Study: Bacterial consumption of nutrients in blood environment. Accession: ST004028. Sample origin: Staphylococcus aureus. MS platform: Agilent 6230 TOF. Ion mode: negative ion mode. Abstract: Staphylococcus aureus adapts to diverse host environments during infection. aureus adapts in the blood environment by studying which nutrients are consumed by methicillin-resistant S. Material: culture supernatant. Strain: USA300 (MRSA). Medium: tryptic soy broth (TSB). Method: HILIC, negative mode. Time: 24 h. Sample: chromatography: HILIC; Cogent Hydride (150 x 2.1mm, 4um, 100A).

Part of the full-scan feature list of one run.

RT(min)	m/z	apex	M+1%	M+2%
1.53	491.186	2.2e4	-	-
1.53	653.220	2.0e4	-	-
1.53	409.140	1.0e4	-	-
1.53	200.055	8.6e3	-	-
1.55	194.996	3.2e4	-	-
1.55	289.100	3.1e4	-	-
1.55	669.315	2.8e4	-	-
1.55	466.155	2.4e4	-	-
1.55	299.084	2.4e4	-	-
1.55	207.993	2.2e4	-	-
1.55	703.275	2.1e4	-	-
1.55	460.162	2.0e4	-	-
1.55	327.076	2.0e4	-	-
1.55	521.183	2.0e4	-	-
1.55	523.186	1.6e4	-	-
1.55	229.042	1.5e4	-	-
1.55	800.337	1.5e4	-	-
1.55	498.134	1.2e4	-	-
1.55	482.157	1.2e4	-	-
1.55	415.096	1.1e4	-	-
1.55	380.118	1.1e4	-	-
1.55	307.107	1.1e4	-	-
1.56	461.180	3.9e4	-	-
1.56	580.201	3.9e4	34	-
1.56	768.345	3.2e4	48	-
1.56	110.975	3.2e4	-	-
1.56	182.997	2.9e4	-	-
1.56	261.073	2.9e4	-	-
1.56	262.060	2.8e4	-	-
1.56	632.256	2.0e4	-	-
1.56	245.074	1.8e4	-	-
1.56	151.007	1.8e4	-	-
1.56	246.066	1.8e4	-	-
1.56	507.173	1.7e4	-	-
1.56	1049.041	1.6e4	-	-
1.56	606.227	1.5e4	-	-
1.56	604.253	1.3e4	-	-
1.56	546.197	1.2e4	-	-
1.56	388.972	1.2e4	-	-
1.56	633.250	1.1e4	-	-
1.56	531.198	1.1e4	-	-
1.56	79.957	1.1e4	-	-
1.56	306.078	1.1e4	-	-
1.56	232.047	1.1e4	-	-
1.58	163.060	4.6e4	-	-
1.58	471.173	4.5e4	-	-
1.58	406.146	4.0e4	-	-
1.58	440.122	3.9e4	-	-
1.58	395.115	3.2e4	-	-
1.58	566.184	3.2e4	-	-
1.58	394.122	3.1e4	-	-
1.58	490.183	2.6e4	-	-
1.58	437.133	2.1e4	-	-
1.58	371.059	1.9e4	-	-
1.58	368.102	1.7e4	-	-
1.58	688.270	1.7e4	-	-
1.58	113.936	1.7e4	-	-
1.58	439.146	1.7e4	-	-
1.58	409.133	1.6e4	-	-
1.58	185.993	1.6e4	-	-
1.58	510.177	1.4e4	-	-
1.58	553.290	1.2e4	-	-
1.58	607.227	1.1e4	-	-
1.58	638.228	1.0e4	-	-
1.60	424.147	4.4e4	-	-
1.60	285.072	3.9e4	-	-
1.60	184.018	3.4e4	-	-
1.60	475.198	3.0e4	-	-
1.60	338.975	2.0e4	-	-
1.60	425.137	1.9e4	-	-
1.60	534.290	1.3e4	-	-
1.60	180.009	1.0e4	-	-
1.61	397.096	2.2e4	-	-
1.61	450.150	2.1e4	-	-
1.61	382.116	1.9e4	-	-
1.61	433.183	1.8e4	-	-
1.61	367.094	1.7e4	-	-
1.61	259.935	1.6e4	-	-
1.61	423.141	1.5e4	-	-
1.61	355.837	1.4e4	-	-
1.61	198.028	9.6e3	-	-
1.61	286.070	9.5e3	-	-
1.61	565.183	8.7e3	-	-
1.63	321.019	4.1e4	-	-
1.63	423.058	4.1e4	-	-
1.63	239.041	3.8e4	-	-
1.63	317.017	3.7e4	-	-
1.63	571.134	3.3e4	-	-
1.63	180.838	2.7e4	-	-
1.63	428.099	2.6e4	-	-
1.63	486.105	2.3e4	-	-
1.63	446.096	2.2e4	-	-
1.63	336.993	1.9e4	-	-
1.63	288.977	1.8e4	-	-
1.63	384.101	1.8e4	-	-
1.63	195.992	1.7e4	-	-
1.63	551.154	1.7e4	-	-
1.63	357.834	1.5e4	-	-
1.63	130.956	1.4e4	-	-
1.63	613.159	1.1e4	-	-
1.63	137.969	1.0e4	-	-
1.63	513.151	9.7e3	-	-
1.63	583.170	9.0e3	-	-
1.63	138.885	9.0e3	-	-
1.63	400.091	8.1e3	-	-
1.63	245.020	7.7e3	-	-
1.63	458.111	7.5e3	-	-
1.65	302.038	1.7e4	-	-
1.65	208.953	1.4e4	-	-
1.65	398.106	1.2e4	-	-
1.65	658.167	1.1e4	-	-
1.65	159.964	1.1e4	-	-
1.65	176.935	1.0e4	-	-
1.65	212.910	8.9e3	-	-
1.65	669.207	8.8e3	-	-
1.65	407.056	7.2e3	-	-
1.65	154.965	6.8e3	-	-
1.66	1055.881	4.2e4	-	-
1.66	210.959	4.2e4	-	-
1.66	373.061	3.0e4	-	-
1.66	555.177	2.7e4	-	-
1.66	412.881	2.6e4	-	-
1.66	225.085	2.5e4	-	-
1.66	323.062	2.3e4	-	-
1.66	380.040	1.9e4	-	-
1.66	707.265	1.7e4	-	-
1.66	1057.884	1.7e4	-	-
1.66	233.947	1.2e4	-	-
1.66	314.904	1.1e4	-	-
1.66	1017.978	1.0e4	-	-
1.66	294.994	8.2e3	-	-
1.66	831.268	8.0e3	-	-
1.68	263.016	4.6e4	-	-
1.68	396.115	4.4e4	-	-
1.68	495.140	3.6e4	-	-
1.68	572.991	3.4e4	-	-
1.68	558.975	2.8e4	-	-
1.68	456.114	2.2e4	-	-
1.68	345.046	1.8e4	-	-
1.68	540.203	1.7e4	-	-
1.68	1056.935	1.2e4	-	-
1.68	656.953	1.0e4	-	-
1.68	843.250	1.0e4	-	-
1.68	211.068	1.0e4	-	-
1.68	670.972	9.3e3	-	-
1.68	837.396	9.2e3	-	-
1.68	221.031	8.6e3	-	-
1.68	692.952	8.4e3	-	-
1.70	467.116	4.4e4	-	-
1.70	357.007	3.2e4	-	-
1.70	475.014	2.1e4	-	-
1.70	703.228	1.9e4	41	-
1.70	717.240	1.6e4	36	-
1.70	154.927	1.5e4	-	-
1.70	685.298	1.5e4	-	-
1.70	460.998	1.4e4	-	-
1.70	485.112	1.4e4	-	-
1.70	394.056	1.3e4	-	-
1.70	839.041	1.1e4	-	-
1.70	733.097	1.1e4	-	-
1.70	569.176	1.0e4	-	-
1.70	524.126	9.0e3	-	-
1.70	569.243	6.6e3	-	-
1.71	331.031	1.9e4	-	-
1.71	719.081	1.8e4	-	-
1.71	377.037	1.3e4	-	-
1.71	705.064	1.2e4	-	-
1.71	381.056	1.2e4	-	-
1.71	635.123	1.0e4	-	-
1.71	741.061	9.0e3	-	-
1.71	568.171	7.7e3	-	-
1.71	1022.054	6.2e3	-	-
1.71	156.923	5.8e3	-	-
1.73	463.194	3.6e4	-	-
1.73	153.867	3.2e4	-	-
1.73	155.864	2.2e4	-	-
1.73	209.808	2.1e4	-	-
1.73	621.106	2.0e4	-	-
1.73	363.022	1.6e4	-	-
1.73	363.102	1.5e4	-	-
1.73	207.810	1.3e4	-	-
1.73	597.283	1.3e4	-	-
1.73	537.143	1.1e4	-	-
1.73	607.092	1.0e4	-	-
1.73	611.227	9.0e3	-	-
1.75	335.039	3.3e4	-	-
1.75	231.097	2.4e4	-	-
1.75	715.278	2.2e4	46	-
1.75	259.080	1.6e4	-	-
1.75	630.190	1.4e4	-	-
1.75	175.838	1.3e4	-	-
1.75	336.049	1.3e4	-	-
1.75	423.129	1.2e4	-	-
1.75	549.185	1.2e4	-	-
1.75	211.804	1.0e4	-	-
1.75	469.253	9.5e3	-	-
1.75	574.203	9.3e3	-	-
1.75	193.067	8.3e3	-	-
1.75	832.271	7.1e3	-	-
1.76	457.167	3.8e4	-	-
